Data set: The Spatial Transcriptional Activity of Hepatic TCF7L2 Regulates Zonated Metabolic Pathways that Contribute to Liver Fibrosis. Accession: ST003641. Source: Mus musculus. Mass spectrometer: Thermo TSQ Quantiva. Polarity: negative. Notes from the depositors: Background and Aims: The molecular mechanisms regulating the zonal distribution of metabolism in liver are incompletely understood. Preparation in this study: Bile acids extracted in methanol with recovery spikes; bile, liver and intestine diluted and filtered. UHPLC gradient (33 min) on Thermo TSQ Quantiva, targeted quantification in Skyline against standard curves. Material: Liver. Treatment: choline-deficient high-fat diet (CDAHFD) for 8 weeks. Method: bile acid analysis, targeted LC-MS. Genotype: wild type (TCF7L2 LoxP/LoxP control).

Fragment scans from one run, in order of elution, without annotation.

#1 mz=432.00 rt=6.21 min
432.000 (100)

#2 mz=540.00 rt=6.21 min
540.000 (100)

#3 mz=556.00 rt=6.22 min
556.000 (100)

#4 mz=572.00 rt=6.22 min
572.000 (100)

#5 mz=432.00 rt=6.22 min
432.000 (100)

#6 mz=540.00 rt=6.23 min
540.000 (100)

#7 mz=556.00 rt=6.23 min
556.000 (100)

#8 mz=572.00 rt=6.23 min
572.000 (100)

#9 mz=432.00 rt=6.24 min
432.000 (100)

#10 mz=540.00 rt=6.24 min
540.000 (100)

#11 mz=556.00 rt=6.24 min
556.000 (100)

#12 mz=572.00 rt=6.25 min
572.000 (100)

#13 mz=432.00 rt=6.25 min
432.000 (100)

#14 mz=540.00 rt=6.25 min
540.000 (100)

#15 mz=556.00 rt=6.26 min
556.000 (100)

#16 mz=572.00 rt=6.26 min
572.000 (100)

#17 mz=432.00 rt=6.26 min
432.000 (100)

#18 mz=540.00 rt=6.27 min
540.000 (100)

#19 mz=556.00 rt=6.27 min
556.000 (100)

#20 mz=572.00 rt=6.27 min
572.000 (100)

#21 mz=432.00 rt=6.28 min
432.000 (100)

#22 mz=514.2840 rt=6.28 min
514.284 (100)

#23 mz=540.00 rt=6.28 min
540.000 (100)

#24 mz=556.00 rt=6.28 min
556.000 (100)

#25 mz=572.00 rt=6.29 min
572.000 (100)

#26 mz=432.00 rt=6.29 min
432.000 (100)

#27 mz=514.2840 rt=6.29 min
514.284 (100)

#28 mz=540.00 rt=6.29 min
540.000 (100)

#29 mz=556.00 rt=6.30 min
556.000 (100)

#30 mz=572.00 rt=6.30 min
572.000 (100)

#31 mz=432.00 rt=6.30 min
432.000 (100)

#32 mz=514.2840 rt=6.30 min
514.284 (100)

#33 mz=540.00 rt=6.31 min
540.000 (100)

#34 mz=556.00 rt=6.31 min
556.000 (100)

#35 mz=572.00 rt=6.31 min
572.000 (100)

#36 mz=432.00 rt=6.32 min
432.000 (100)

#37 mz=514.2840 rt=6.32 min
514.284 (100)

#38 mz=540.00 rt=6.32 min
540.000 (100)

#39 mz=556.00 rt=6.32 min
556.000 (100)

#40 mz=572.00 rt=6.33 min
572.000 (100)
